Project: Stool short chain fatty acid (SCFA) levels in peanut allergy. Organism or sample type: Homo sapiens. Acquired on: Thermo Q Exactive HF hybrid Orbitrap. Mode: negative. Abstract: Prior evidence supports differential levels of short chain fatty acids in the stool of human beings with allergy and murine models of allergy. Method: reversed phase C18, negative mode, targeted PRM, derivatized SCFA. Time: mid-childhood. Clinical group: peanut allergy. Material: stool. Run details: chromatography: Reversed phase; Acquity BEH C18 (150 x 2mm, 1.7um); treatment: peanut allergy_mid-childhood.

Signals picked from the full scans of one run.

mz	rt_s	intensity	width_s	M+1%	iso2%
272.8992	418	1.0e4	24	-	-
209.9188	418	8.5e3	22	-	-
167.0707	418	7.3e3	4	-	-
326.0090	418	1.9e4	3	-	-
234.9118	418	1.6e4	4	-	-
228.9636	418	8.4e3	7	-	-
215.0135	418	8.0e3	4	-	-
153.9325	418	2.0e4	50	-	-
245.9889	418	1.0e4	18	-	-
164.8969	418	9.7e3	43	-	-
185.0814	418	8.1e3	12	-	-
235.8509	418	7.8e3	64	-	-
209.9211	418	7.8e3	13	-	-
242.8748	418	5.8e3	5	-	-
160.9348	419	1.8e4	66	-	-
333.8986	419	8.4e3	24	-	-
182.9768	419	6.9e3	2	-	-
229.9373	419	6.7e3	4	-	-
150.9337	419	6.2e3	2	-	-
182.9211	419	1.2e4	12	-	-
234.1582	419	8.1e3	29	-	-
235.9900	419	2.5e4	6	-	-
192.9926	419	6.2e3	1	-	-
242.0801	419	6.2e3	2	-	-
260.0046	419	1.3e4	9	-	-
287.0164	419	1.0e4	7	-	-
173.0813	419	8.5e3	33	-	-
327.8597	419	7.4e3	13	-	-
221.8424	419	7.0e3	4	-	-
222.9998	419	6.9e3	1	-	-
254.8924	419	6.4e3	8	-	-
222.8991	419	5.9e3	4	-	-
260.9996	419	5.8e3	4	-	-
235.8632	420	2.0e4	2	-	-
321.9120	420	6.2e3	18	-	-
259.8165	420	1.7e4	64	-	-
263.8897	420	1.4e4	20	-	-
168.8356	420	1.3e4	64	-	-
188.9328	420	1.1e4	8	-	-
399.9204	420	8.2e3	38	-	-
236.0015	420	7.3e3	64	-	-
339.0090	420	6.4e3	4	-	-
265.8903	420	1.5e4	64	-	-
302.8993	420	1.0e4	38	-	-
157.0499	420	6.8e3	20	-	-
207.0509	420	6.7e3	17	-	-
174.8285	420	6.2e3	4	-	-
187.8731	421	1.4e4	53	-	-
294.9862	421	7.9e3	47	-	-
213.0556	421	2.0e4	4	-	-
170.8326	421	1.9e4	64	-	-
305.9182	421	7.6e3	56	-	-
429.8604	421	6.7e3	11	-	-
369.0197	421	6.1e3	5	-	-
185.0063	421	7.9e3	62	-	-
177.8442	421	7.3e3	35	-	-
151.0393	421	6.9e3	11	-	-
154.0138	421	6.3e3	6	-	-
251.8639	422	6.8e3	8	-	-
353.8567	422	6.6e3	4	-	-
279.0102	422	5.9e3	5	-	-
291.8841	422	7.8e3	32	-	-
219.8624	422	1.4e4	51	-	-
259.8563	422	8.8e3	63	-	-
392.1835	422	1.1e4	3	-	-
291.8655	422	7.9e3	21	-	-
442.1488	423	1.8e4	3	-	-
277.8770	423	1.7e4	66	-	-
168.9804	423	5.9e3	12	-	-
261.8927	423	2.0e4	19	-	-
162.0190	423	1.6e4	66	-	-
267.8873	423	5.8e3	5	-	-
235.8619	423	2.4e4	7	-	-
203.8442	423	1.6e4	59	-	-
274.0206	423	6.1e3	11	-	-
341.0895	423	6.4e3	2	-	-
293.8852	424	1.8e4	64	-	-
250.1451	424	1.3e4	15	-	-
260.9997	424	5.8e3	6	-	-
155.8649	424	9.2e3	39	-	-
206.8400	424	7.7e3	17	-	-
377.8444	424	5.9e3	10	-	-
317.8308	425	7.2e3	14	-	-
218.9633	425	7.2e3	21	-	-
318.8753	425	7.0e3	13	-	-
230.9888	425	6.2e3	6	-	-
222.8992	425	6.2e3	3	-	-
352.0712	425	8.1e3	3	-	-
170.9862	425	6.1e3	9	-	-
153.8678	426	1.5e4	46	-	-
283.9545	426	6.0e3	3	-	-
355.8624	426	7.7e3	35	-	-
233.0244	426	6.1e3	5	-	-
269.1035	426	6.1e3	9	-	-
241.0389	426	3.0e4	3	-	-
223.0283	426	2.3e4	2	-	-
288.0444	426	9.5e3	3	-	-
277.0157	426	6.9e3	1	-	-
191.0194	426	6.9e3	12	-	-
289.0417	426	6.3e3	2	-	-
372.9032	426	5.9e3	13	-	-
267.9091	426	1.0e4	64	-	-
159.0656	427	5.9e3	7	-	-
235.9909	427	2.3e4	6	-	-
254.9172	427	6.5e3	20	-	-
184.8968	427	6.5e3	2	-	-
321.9041	427	6.9e3	20	-	-
182.9768	427	6.6e3	16	-	-
195.0044	428	6.3e3	10	-	-
243.0095	428	9.0e3	20	-	-
265.9109	429	2.1e4	66	-	-
337.8894	429	6.0e3	10	-	-
166.9262	430	9.3e3	19	-	-
235.9888	430	2.1e4	2	-	-
235.8620	431	2.2e4	7	-	-
174.9973	431	8.2e3	12	-	-
221.8424	431	6.6e3	15	-	-
381.0292	431	1.9e4	3	-	-
214.0485	431	7.4e3	19	-	-
172.8296	431	1.1e4	42	-	-
307.8565	431	6.8e3	14	-	-
212.9980	431	6.5e3	16	-	-
201.8018	431	6.0e3	3	-	-
409.0772	432	1.0e4	2	-	-
396.1799	432	1.1e4	8	-	-
387.0954	432	1.0e4	3	-	-
180.0409	432	8.1e3	3	-	-
177.0399	432	6.3e3	15	-	-
377.0664	432	1.1e4	3	-	-
170.9867	432	1.1e4	4	-	-
154.8977	433	6.3e3	9	-	-
288.9370	433	6.0e3	15	-	-
378.2153	433	7.7e3	2	-	-
314.8512	433	6.4e3	21	-	-
387.0105	433	6.0e3	11	-	-
177.8649	433	6.0e3	9	-	-
193.0503	433	8.0e3	6	-	-
229.9011	433	6.4e3	11	-	-
235.9908	434	2.3e4	9	-	-
226.9179	434	1.1e4	66	-	-
317.0895	434	8.1e3	3	-	-
190.9931	434	9.2e3	3	-	-
191.0193	434	6.8e3	8	-	-
168.9911	435	6.1e3	4	-	-
263.0151	435	5.9e3	2	-	-
153.0161	435	8.3e3	47	-	-
242.8747	435	6.0e3	11	-	-
209.9211	435	5.9e3	4	-	-
269.8454	435	6.3e3	3	-	-
292.9093	435	6.2e3	5	-	-
320.9040	436	6.7e3	27	-	-
311.0165	436	7.1e3	13	-	-
293.1259	436	6.0e3	1	-	-
257.9192	436	5.9e3	6	-	-
170.9865	436	1.1e4	3	-	-
151.0393	436	7.7e3	20	-	-
207.9844	437	8.3e3	21	-	-
271.0414	437	7.2e3	10	-	-
233.0244	437	6.1e3	3	-	-
313.0121	437	6.0e3	5	-	-
266.1546	437	2.2e4	2	-	-
242.0800	437	6.4e3	6	-	-
166.9072	437	8.4e3	10	-	-
254.8923	437	8.3e3	11	-	-
180.8124	437	6.3e3	6	-	-
307.8564	437	6.1e3	5	-	-
233.0046	438	9.8e3	33	-	-
174.9971	438	9.0e3	12	-	-
295.0413	438	8.8e3	10	-	-
226.9275	438	8.3e3	34	-	-
179.8413	438	8.0e3	2	-	-
175.9681	438	6.9e3	10	-	-
182.0645	438	1.6e4	3	-	-
364.0558	438	1.1e4	3	-	-
180.8124	438	8.1e3	11	-	-
172.9291	438	7.0e3	25	-	-
304.9177	438	1.2e4	3	-	-
400.9726	438	1.2e4	4	-	-
387.0105	438	8.6e3	34	-	-
384.0146	439	2.7e4	3	-	-
411.0013	439	2.4e4	4	-	-
363.9780	439	2.2e4	3	-	-
368.0036	439	1.8e4	3	-	-
380.0717	439	9.7e3	4	-	-
213.8729	439	9.7e3	46	-	-
368.9998	439	7.2e3	1	-	-
229.9373	439	6.4e3	4	-	-
224.8034	439	5.9e3	4	-	-
390.9438	439	2.6e4	4	-	-
267.8483	439	2.6e4	64	-	-
365.9755	439	1.8e4	3	-	-
179.0456	439	1.7e4	3	-	-
392.9407	439	1.6e4	3	-	-
236.7589	439	1.6e4	5	-	-
191.0458	439	1.1e4	5	-	-
154.9954	439	1.1e4	9	-	-
320.8913	439	1.1e4	16	-	-
221.9027	439	1.0e4	23	-	-
343.9065	439	9.6e3	65	-	-
372.9985	439	9.1e3	2	-	-
222.8991	439	8.7e3	11	-	-
222.9110	439	8.2e3	63	-	-
369.9994	439	7.6e3	3	-	-
235.0494	439	1.9e4	4	-	-
357.9752	439	1.3e4	4	-	-
364.0463	439	1.2e4	4	-	-
211.8306	439	9.6e3	64	-	-
154.8977	439	8.6e3	2	-	-
326.9041	439	7.1e3	10	-	-
335.0341	439	5.9e3	5	-	-
478.9888	440	2.6e4	3	-	-
235.8618	440	2.3e4	4	-	-
366.9645	440	1.6e4	4	-	-
174.9982	440	8.5e3	3	-	-
222.9835	440	7.9e3	18	-	-
313.0875	440	7.5e3	2	-	-
221.0242	440	7.0e3	21	-	-
302.4048	440	6.5e3	4	-	-
184.8949	440	8.4e3	64	-	-
234.9343	440	1.3e4	31	-	-
227.0111	440	9.9e3	50	-	-
307.8909	440	9.8e3	63	-	-
202.9935	440	8.9e3	8	-	-
228.9086	440	7.9e3	43	-	-
297.0371	440	6.4e3	21	-	-
296.0211	440	1.3e4	2	-	-
287.9130	440	7.7e3	34	-	-
314.8744	440	7.4e3	44	-	-
317.8308	440	7.2e3	34	-	-
245.9889	440	6.8e3	9	-	-
218.9632	440	6.7e3	23	-	-
309.8799	440	6.7e3	18	-	-
159.0655	440	5.8e3	3	-	-
266.0032	441	1.7e4	1	-	-
235.8634	441	1.7e4	3	-	-
456.1915	441	6.9e3	2	-	-
291.8654	441	6.8e3	5	-	-
209.9210	441	6.0e3	6	-	-
170.9868	442	1.4e4	3	-	-
226.9007	442	1.0e4	46	-	-
199.0018	442	7.4e3	2	-	-
208.8369	442	7.2e3	30	-	-
362.1730	442	6.1e3	3	-	-
226.8978	442	6.0e3	2	-	-
309.8568	442	1.6e4	65	-	-
235.9903	442	2.3e4	5	-	-
321.9120	442	6.5e3	7	-	-
190.9933	443	1.0e4	13	-	-
431.0167	443	6.8e3	12	-	-
242.8747	443	6.1e3	4	-	-
332.1216	443	7.1e3	2	-	-
352.9884	443	6.8e3	2	-	-
243.0094	444	8.0e3	35	-	-
155.9307	444	7.2e3	31	-	-
353.8570	444	6.2e3	5	-	-
206.8400	445	6.4e3	17	-	-
378.2153	445	5.9e3	1	-	-
355.0041	445	6.2e3	1	-	-
174.9974	445	1.1e4	7	-	-
395.0352	445	6.2e3	10	-	-
199.0972	445	6.2e3	17	-	-
305.0070	446	6.4e3	2	-	-
379.8215	446	6.2e3	6	-	-
293.1259	446	1.2e4	3	-	-
292.9093	446	7.0e3	12	-	-
222.8991	446	6.8e3	9	-	-
170.9868	446	1.4e4	4	-	-
355.0206	446	5.8e3	7	-	-
310.1049	447	8.7e3	3	-	-
218.9860	447	1.4e4	46	-	-
170.9867	447	1.2e4	2	-	-
257.9192	447	6.2e3	6	-	-
191.9314	447	5.9e3	2	-	-
189.8703	448	8.4e3	33	-	-
178.0252	448	1.9e4	3	-	-
325.0980	448	1.3e4	3	-	-
263.0351	448	7.2e3	16	-	-
332.9224	448	6.4e3	2	-	-
299.0267	449	8.0e3	2	-	-
157.0499	449	7.3e3	13	-	-
295.8821	449	6.4e3	22	-	-
319.0225	449	6.0e3	4	-	-
235.9908	449	2.3e4	5	-	-
195.9248	449	7.2e3	9	-	-
300.9921	449	6.6e3	21	-	-
436.8779	449	5.8e3	3	-	-
321.9041	449	6.4e3	36	-	-
314.8512	450	8.1e3	29	-	-
321.1923	450	2.8e4	17	-	-
235.8619	450	2.3e4	10	-	-
191.0193	451	6.0e3	4	-	-
271.0051	451	5.8e3	6	-	-
228.9029	451	8.4e3	62	-	-
174.9971	452	9.9e3	8	-	-
233.0045	452	9.5e3	4	-	-
170.9868	452	1.4e4	6	-	-
158.0815	452	6.0e3	17	-	-
159.9811	452	1.1e4	42	-	-
279.0101	452	6.0e3	4	-	-
219.8453	452	1.0e4	64	-	-
256.9857	452	6.6e3	5	-	-
230.0241	452	6.2e3	2	-	-
348.9910	453	7.0e3	2	-	-
207.0509	453	6.7e3	8	-	-
346.9977	453	6.5e3	24	-	-
226.8977	453	5.9e3	4	-	-
429.8603	453	7.4e3	49	-	-
344.9798	453	6.5e3	4	-	-
216.9928	453	6.1e3	3	-	-
287.9130	453	6.1e3	13	-	-
221.0241	453	6.0e3	15	-	-
285.0370	453	6.5e3	16	-	-
233.0244	453	6.2e3	9	-	-
307.8564	454	7.2e3	17	-	-
439.1014	454	7.9e3	2	-	-
235.9906	454	2.2e4	6	-	-
208.0361	454	1.4e4	3	-	-
291.8841	454	6.8e3	7	-	-
288.9369	454	6.3e3	6	-	-
292.9093	454	6.2e3	3	-	-
207.9844	454	8.2e3	11	-	-
177.0399	454	6.0e3	13	-	-
170.9868	455	1.4e4	6	-	-
355.0041	455	7.7e3	10	-	-
333.8986	456	8.0e3	39	-	-
293.0062	456	5.9e3	5	-	-
377.8444	456	6.3e3	2	-	-
345.0384	457	8.2e3	63	-	-
174.9973	457	7.9e3	11	-	-
235.8613	457	2.2e4	4	-	-
183.0069	457	6.4e3	34	-	-
297.0007	457	6.1e3	14	-	-
190.9469	457	5.9e3	8	-	-
291.8655	457	5.8e3	6	-	-
190.9932	458	1.2e4	2	-	-
151.0392	458	6.6e3	2	-	-
233.0045	458	7.4e3	4	-	-
190.9931	459	1.3e4	1	-	-
281.0258	459	1.1e4	64	-	-
207.0248	459	5.8e3	10	-	-
218.8536	459	6.6e3	24	-	-
235.9910	459	2.2e4	3	-	-
311.8523	459	7.0e3	24	-	-
263.0152	460	7.7e3	37	-	-
295.0214	460	6.1e3	6	-	-
265.9511	460	9.3e3	64	-	-
226.8977	460	6.1e3	14	-	-
292.0111	460	1.1e4	44	-	-
252.9942	461	1.1e4	64	-	-
155.0118	461	7.0e3	40	-	-
235.9898	461	2.1e4	4	-	-
171.0069	461	2.4e4	112	-	-
222.8991	461	6.4e3	13	-	-
213.0154	461	3.1e4	114	-	-
166.0139	461	2.6e4	1	-	-
189.9207	461	1.9e4	22	-	-
187.0383	461	1.7e4	42	-	-
219.0450	461	1.3e4	33	-	-
277.9953	461	9.8e3	40	-	-
201.8018	461	6.8e3	3	-	-
293.0062	461	6.3e3	7	-	-
274.0206	461	6.2e3	16	-	-
168.9912	461	6.0e3	18	-	-
226.9275	461	6.0e3	12	-	-
190.9932	462	1.3e4	2	-	-
233.0045	462	8.4e3	5	-	-
234.1582	462	7.9e3	26	-	-
333.9386	462	6.6e3	12	-	-
355.0041	462	6.2e3	7	-	-
170.9868	462	1.5e4	3	-	-
295.0414	462	6.7e3	10	-	-
345.8648	462	6.0e3	5	-	-
242.8748	462	5.9e3	2	-	-
174.9974	463	9.7e3	10	-	-
295.0214	463	7.0e3	15	-	-
355.8624	463	6.5e3	26	-	-
227.9667	463	6.6e3	26	-	-
262.9763	463	2.4e4	22	-	-
322.8873	463	8.9e3	63	-	-
264.9946	463	5.9e3	13	-	-
289.0417	464	7.4e3	1	-	-
185.0814	464	6.2e3	2	-	-
259.0211	464	6.0e3	8	-	-
210.9834	464	5.8e3	5	-	-
223.0283	464	2.7e4	3	-	-
235.8623	464	2.2e4	9	-	-
295.8822	464	6.5e3	5	-	-
288.0444	464	9.7e3	2	-	-
376.1633	464	7.3e3	3	-	-
369.0196	464	6.4e3	4	-	-
170.9867	465	1.3e4	3	-	-
287.0565	465	8.7e3	2	-	-
161.9129	465	6.2e3	2	-	-
292.9093	466	5.8e3	6	-	-
332.9224	466	7.9e3	2	-	-
164.8969	466	7.6e3	5	-	-
297.0170	466	7.2e3	16	-	-
221.0242	466	6.7e3	13	-	-
399.9205	466	6.3e3	12	-	-
229.9976	467	6.7e3	12	-	-
